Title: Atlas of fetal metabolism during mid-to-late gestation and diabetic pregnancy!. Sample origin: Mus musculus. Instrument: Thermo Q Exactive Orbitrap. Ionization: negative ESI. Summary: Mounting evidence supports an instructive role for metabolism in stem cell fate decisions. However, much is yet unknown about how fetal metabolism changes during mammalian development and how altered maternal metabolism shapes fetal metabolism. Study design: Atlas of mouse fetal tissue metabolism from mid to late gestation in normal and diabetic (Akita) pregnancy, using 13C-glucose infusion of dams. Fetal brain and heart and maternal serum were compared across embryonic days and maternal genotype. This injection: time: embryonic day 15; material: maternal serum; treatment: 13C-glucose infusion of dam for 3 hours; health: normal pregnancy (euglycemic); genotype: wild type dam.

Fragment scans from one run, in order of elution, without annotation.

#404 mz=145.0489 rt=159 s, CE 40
59.0122,64.8; 68.9942,58.8; 81.0845,46.0; 85.0280,63.0; 87.0071,100.0; 89.0231,67.4

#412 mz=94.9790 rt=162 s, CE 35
76.9684,100.0; 94.9790,67.3

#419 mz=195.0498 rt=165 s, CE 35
78.0107,33.2; 78.9573,98.2; 97.9749,30.9; 99.0750,38.0; 130.9913,42.3; 136.0519,36.0; 176.8942,58.2; 176.9274,100.0

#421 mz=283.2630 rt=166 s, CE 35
135.0433,0.5; 283.2628,100.0

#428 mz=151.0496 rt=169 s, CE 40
78.9575,28.0; 80.9636,100.0; 91.0179,4.5; 107.0483,20.7; 107.0554,4.0; 108.0442,10.9; 108.0550,4.6; 110.0343,35.2; 122.0360,6.5; 136.0155,4.2; 151.0504,11.5

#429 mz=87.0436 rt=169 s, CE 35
87.0071,0.6; 87.0435,100.0; 87.0658,2.0

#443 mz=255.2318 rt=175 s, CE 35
255.0871,0.6; 255.1355,0.7; 255.1771,0.9; 255.1837,0.6; 255.2316,100.0

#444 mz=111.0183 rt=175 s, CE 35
54.0483,2.0; 61.9518,1.8; 83.0120,2.8; 83.9552,2.0; 84.9075,2.1; 111.0184,100.0

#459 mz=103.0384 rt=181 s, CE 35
57.0331,44.0; 59.0122,1.8; 60.0075,1.5; 85.0277,2.4; 101.0228,2.2; 103.0384,100.0

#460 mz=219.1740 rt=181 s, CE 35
88.0388,1.2; 91.0207,1.2; 147.0834,0.7; 219.1741,100.0

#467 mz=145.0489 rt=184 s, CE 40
85.0272,50.9; 87.0072,100.0; 94.0979,42.8; 126.9101,47.4; 135.8960,50.7

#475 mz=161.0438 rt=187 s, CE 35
80.9636,85.0; 96.9645,100.0; 101.0234,53.7; 120.0441,97.4; 133.0040,56.2; 136.0050,62.2; 157.1570,52.8

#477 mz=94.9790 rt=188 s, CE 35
76.9684,100.0; 94.9789,60.8

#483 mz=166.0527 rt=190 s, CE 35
68.9942,5.0; 79.9557,34.7; 80.9635,3.4; 166.0526,100.0

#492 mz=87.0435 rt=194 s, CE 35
87.0071,14.9; 87.0435,100.0; 87.0663,1.7

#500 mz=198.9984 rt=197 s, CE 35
58.9923,23.8; 68.9942,28.9; 79.9556,3.1; 119.0486,35.0; 128.9952,100.0; 146.9860,13.7; 180.9423,3.8; 181.1335,7.6

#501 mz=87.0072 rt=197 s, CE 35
59.0122,10.6; 59.9837,3.4; 87.0071,100.0

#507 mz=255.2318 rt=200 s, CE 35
255.0895,0.7; 255.1225,1.2; 255.2315,100.0

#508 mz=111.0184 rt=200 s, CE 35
67.0172,3.1; 83.0121,2.6; 92.9611,1.6; 94.9941,1.5; 111.0184,100.0

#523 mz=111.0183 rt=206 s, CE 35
52.0084,3.3; 62.0112,3.5; 68.9942,100.0; 69.0330,9.4; 88.1039,3.4; 104.9495,3.3

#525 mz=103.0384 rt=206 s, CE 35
57.0331,52.7; 59.0123,2.8; 60.0075,3.2; 85.0278,1.9; 101.0225,1.9; 103.0384,100.0

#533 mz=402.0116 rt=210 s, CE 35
79.9557,16.0; 80.9637,21.0; 89.0223,3.3; 119.0699,3.8; 166.0530,3.8; 212.0009,100.0; 294.2555,3.9; 298.8931,3.8

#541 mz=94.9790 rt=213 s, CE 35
76.9684,100.0; 94.9789,55.8

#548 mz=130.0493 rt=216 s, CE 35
88.0387,59.3; 90.0457,48.7; 91.0486,23.4; 115.9189,100.0; 115.9267,29.0

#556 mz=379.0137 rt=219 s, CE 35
59.0123,29.7; 71.0122,19.4; 72.9915,3.2; 78.9572,4.0; 89.0228,100.0; 117.0177,36.2; 135.0287,4.2; 161.0080,3.2; 166.0157,3.7

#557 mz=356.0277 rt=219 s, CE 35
79.9555,4.4; 166.0163,100.0

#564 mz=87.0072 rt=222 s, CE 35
59.0123,12.1; 59.0151,2.1; 59.9836,4.8; 87.0071,100.0

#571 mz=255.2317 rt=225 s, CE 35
99.0070,0.7; 255.2315,100.0

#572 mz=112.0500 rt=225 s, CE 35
68.9941,6.9; 110.0343,0.6; 112.0500,100.0

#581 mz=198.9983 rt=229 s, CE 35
58.9923,19.1; 68.9941,27.8; 78.9573,4.4; 96.9585,6.3; 119.0484,3.7; 124.0057,5.0; 124.9991,8.8; 128.9952,100.0; 146.9859,12.9; 153.0042,3.4; 180.9427,3.3

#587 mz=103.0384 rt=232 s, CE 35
59.0123,100.0; 103.0384,28.1

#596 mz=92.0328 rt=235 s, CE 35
74.0225,2.1; 90.0172,1.9; 92.0328,100.0

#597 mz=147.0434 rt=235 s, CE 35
58.0283,27.0; 59.0120,36.8; 63.9608,86.4; 75.0072,31.4; 78.9574,100.0; 89.0226,28.9

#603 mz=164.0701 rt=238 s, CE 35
72.0075,32.4; 121.0278,3.2; 147.0435,100.0; 148.0470,4.4; 164.0700,55.5

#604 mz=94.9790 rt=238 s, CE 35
76.9684,100.0; 94.9789,50.7

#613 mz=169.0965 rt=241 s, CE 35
71.0121,6.0; 81.9510,4.1; 123.0541,3.3; 125.0956,8.3; 142.1219,9.0; 169.0965,100.0

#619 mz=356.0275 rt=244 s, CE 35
79.9557,3.5; 166.0163,100.0

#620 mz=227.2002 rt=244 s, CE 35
53.0539,1.2; 111.0183,4.4; 139.1117,2.1; 148.0388,3.4; 183.1382,1.9; 187.9985,6.3; 219.9552,1.5; 227.2004,100.0

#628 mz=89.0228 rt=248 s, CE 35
71.0123,2.4; 87.0072,1.6; 89.0228,100.0

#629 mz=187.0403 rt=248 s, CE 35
71.0122,2.9; 114.0229,2.0; 115.0191,50.5; 116.0225,2.7; 187.0401,100.0

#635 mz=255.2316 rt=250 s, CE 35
255.1244,1.3; 255.2316,100.0

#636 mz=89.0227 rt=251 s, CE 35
58.0045,14.1; 59.0123,100.0; 69.0104,5.4; 71.0123,8.9; 72.9916,20.9; 73.0189,33.1; 74.0223,22.3; 74.9892,26.2; 75.0985,6.5; 89.0228,11.3

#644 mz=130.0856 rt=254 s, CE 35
58.0282,0.9; 88.0388,3.7; 130.0856,100.0

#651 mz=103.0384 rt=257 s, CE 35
59.0123,100.0; 73.0279,42.9; 103.0383,32.1

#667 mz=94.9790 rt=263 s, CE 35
76.9684,100.0; 79.9557,3.0; 94.9789,57.8

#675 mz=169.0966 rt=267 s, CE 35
58.9728,2.1; 68.0127,3.7; 71.0122,6.3; 81.9514,2.2; 82.0278,3.7; 94.9790,5.2; 99.0433,2.8; 125.0955,5.3; 130.0856,40.4; 140.0694,3.5; 142.1217,3.1; 151.0384,3.0; 151.0504,2.3; 169.0966,100.0

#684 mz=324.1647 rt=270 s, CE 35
130.0856,100.0

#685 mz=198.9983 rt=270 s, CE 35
58.9923,23.7; 68.9942,27.5; 78.9575,8.1; 96.9584,8.6; 124.9992,16.1; 128.9952,100.0; 146.9859,15.9

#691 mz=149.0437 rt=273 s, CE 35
58.0284,3.5; 59.0123,6.7; 63.9608,8.9; 72.9916,15.0; 75.0072,100.0; 78.9574,4.4; 91.0194,4.4; 105.0652,6.6; 131.0331,19.4; 149.0440,85.7

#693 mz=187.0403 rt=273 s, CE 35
58.0282,2.6; 71.0122,3.6; 100.0749,2.0; 102.0544,1.7; 114.0226,2.9; 115.0192,50.6; 116.0223,2.4; 125.0704,7.9; 125.0953,1.8; 127.0497,6.0; 141.9887,1.9; 143.0698,1.6; 145.0603,6.4; 187.0402,100.0

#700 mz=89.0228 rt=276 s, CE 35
71.0122,3.3; 87.0073,2.0; 89.0228,100.0

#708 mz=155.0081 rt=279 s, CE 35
111.0184,100.0; 112.0218,13.1

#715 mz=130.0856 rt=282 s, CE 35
130.0402,0.8; 130.0502,1.2; 130.0856,100.0; 130.1265,1.7

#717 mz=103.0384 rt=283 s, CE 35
57.0332,5.6; 59.0123,100.0; 59.0235,98.3; 60.0075,3.8; 73.0279,63.2; 103.0384,33.4

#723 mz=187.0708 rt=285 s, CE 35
58.0283,32.6; 84.0439,3.7; 101.0703,12.2; 115.0192,14.2; 125.0703,100.0; 126.0740,3.6; 127.0496,81.8; 128.0336,14.4; 128.0527,3.3; 143.0807,8.7; 145.0602,79.2; 146.0640,4.1; 169.0602,16.5; 187.0706,30.6

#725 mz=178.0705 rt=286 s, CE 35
60.9916,100.0; 61.9868,8.1; 116.0701,5.9

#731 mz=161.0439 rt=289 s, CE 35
61.9869,22.9; 71.0120,5.4; 72.0074,28.1; 75.0069,4.7; 96.9648,13.7; 101.0231,7.0; 120.0431,4.4; 147.0436,100.0

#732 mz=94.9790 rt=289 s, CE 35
76.9684,100.0; 94.9789,49.7

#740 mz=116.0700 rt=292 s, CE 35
59.9838,31.2; 60.9916,16.7; 72.0439,14.7; 72.9682,6.1; 73.0279,7.6; 74.0231,100.0; 86.0230,5.9; 98.0230,4.3; 116.0700,15.4

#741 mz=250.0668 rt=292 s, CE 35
61.9868,100.0; 125.0702,10.1; 127.0497,12.0; 145.0601,10.0; 166.0528,21.2; 169.0603,8.2; 187.0708,29.9

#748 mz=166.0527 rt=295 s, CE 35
68.9941,5.3; 79.9557,36.4; 80.9635,3.1; 166.0526,100.0

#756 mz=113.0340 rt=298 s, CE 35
68.9942,100.0; 91.2421,7.8; 108.9288,7.0

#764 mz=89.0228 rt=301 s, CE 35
61.9007,0.7; 71.0123,3.2; 87.0072,2.0; 89.0228,100.0

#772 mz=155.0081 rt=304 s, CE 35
111.0184,100.0; 112.0218,13.1

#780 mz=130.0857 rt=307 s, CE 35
130.0463,1.1; 130.0856,100.0; 130.1214,1.1

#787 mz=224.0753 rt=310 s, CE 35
62.9625,10.6; 75.0071,70.3; 76.0106,19.0; 77.0138,94.5; 86.0312,26.9; 87.0346,100.0; 88.0379,28.6; 98.0221,10.6; 115.0297,26.3; 116.0328,24.2; 130.0644,21.1; 163.0508,16.0; 206.0645,10.2; 224.0765,59.6

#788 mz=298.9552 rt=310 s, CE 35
79.9556,3.3; 124.9897,100.0

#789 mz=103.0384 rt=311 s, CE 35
57.0331,9.9; 59.0123,77.6; 59.0235,100.0; 60.0075,13.1; 73.0279,30.1; 103.0384,28.6

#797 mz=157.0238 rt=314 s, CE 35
59.0120,14.3; 70.0283,23.3; 112.0216,35.3; 113.0251,100.0; 113.0328,19.8; 113.0592,82.8; 114.0280,16.4

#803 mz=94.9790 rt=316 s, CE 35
76.9684,100.0; 94.9789,47.3

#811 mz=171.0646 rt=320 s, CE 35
58.0283,21.5; 70.0281,13.8; 87.0548,6.3; 96.0073,14.0; 101.0702,9.1; 111.0547,24.3; 114.0182,18.6; 127.0494,8.6; 129.0654,6.2; 129.0903,6.6; 130.0495,6.0; 154.9458,100.0; 155.0446,54.8; 155.9453,11.2

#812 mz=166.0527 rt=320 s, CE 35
68.9941,5.3; 79.9557,35.2; 80.9635,3.4; 166.0526,100.0

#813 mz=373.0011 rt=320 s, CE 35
62.9626,20.5; 80.9730,3.7; 129.0176,8.2; 198.9537,11.0; 199.0361,100.0

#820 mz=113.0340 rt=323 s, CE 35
61.4705,10.8; 68.9941,100.0; 81.7542,10.8; 85.0278,18.7; 88.2138,12.2; 109.4899,13.9; 113.0341,28.7

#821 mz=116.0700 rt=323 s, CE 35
59.9836,0.8; 60.9916,1.7; 72.9682,1.0; 73.0278,1.1; 74.0230,1.9; 116.0700,100.0

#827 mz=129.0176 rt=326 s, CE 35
55.0175,4.8; 57.0331,42.0; 58.9924,26.9; 67.0173,100.0; 68.0205,6.0; 68.9942,25.4; 71.0124,3.7; 83.0122,6.4; 85.0279,17.6; 129.0177,8.4

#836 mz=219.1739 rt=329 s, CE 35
144.0439,0.9; 219.1741,100.0

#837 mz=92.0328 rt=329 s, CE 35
73.0102,1.2; 74.0224,3.0; 92.0329,100.0

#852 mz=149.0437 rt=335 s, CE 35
53.1067,39.1; 56.4349,45.3; 80.6039,40.1; 80.9637,81.9; 98.7243,46.0; 107.2194,47.3; 108.0188,76.3; 115.2967,48.4; 121.7034,51.8; 136.0151,100.0

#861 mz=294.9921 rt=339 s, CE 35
76.9683,4.7; 83.0121,20.8; 104.1421,3.4; 111.0071,92.1; 120.9752,52.8; 129.0175,28.1; 138.9858,90.4; 144.9946,16.2; 155.0139,100.0; 160.9894,4.1; 188.9848,41.3; 189.0011,6.4; 214.9819,4.2; 232.9918,53.9

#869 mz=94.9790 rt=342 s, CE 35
76.9684,100.0; 94.9790,46.0

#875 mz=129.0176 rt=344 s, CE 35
70.0282,5.4; 88.0388,100.0; 102.0178,4.4

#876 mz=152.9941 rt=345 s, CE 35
62.0231,8.2; 71.8953,11.2; 94.9790,15.7; 111.0184,100.0; 111.0797,11.6; 112.0218,12.2; 116.0695,11.0

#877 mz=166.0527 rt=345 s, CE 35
68.9942,4.6; 79.9557,34.5; 80.9635,3.5; 166.0527,100.0

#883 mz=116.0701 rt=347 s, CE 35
60.9915,2.4; 72.9679,0.9; 73.0278,0.7; 95.1122,0.6; 116.0700,100.0

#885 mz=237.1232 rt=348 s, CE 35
61.9867,5.0; 80.9627,1.6; 86.1169,1.4; 114.0541,1.4; 116.0222,1.3; 121.8624,1.4; 128.8651,1.4; 145.8227,1.3; 153.0262,2.5; 166.0527,32.6; 193.1330,14.1; 237.1232,100.0

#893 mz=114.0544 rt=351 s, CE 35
66.0332,1.8; 71.0123,2.5; 86.0231,1.1; 114.0544,100.0

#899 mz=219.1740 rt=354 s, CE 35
219.0901,1.5; 219.1741,100.0; 219.2191,0.9; 219.2478,0.6; 219.2713,0.9

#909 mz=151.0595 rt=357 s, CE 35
59.0122,5.0; 60.0157,5.3; 71.0123,13.2; 72.0156,13.7; 78.9574,100.0; 80.9635,77.1; 88.0388,7.5; 89.0229,9.6; 90.0262,11.5; 96.9679,20.5; 102.0261,13.0; 122.0356,8.2; 135.0159,10.7

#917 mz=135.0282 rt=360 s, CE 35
72.9915,15.5; 75.0072,100.0; 76.0105,6.2; 89.0228,3.5; 117.0177,8.9; 135.0282,71.3

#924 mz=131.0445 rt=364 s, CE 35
72.0983,21.9; 74.0229,31.2; 80.9637,26.5; 88.0385,23.4; 89.0420,44.4; 90.0462,100.0; 115.0217,23.8; 115.9188,36.6
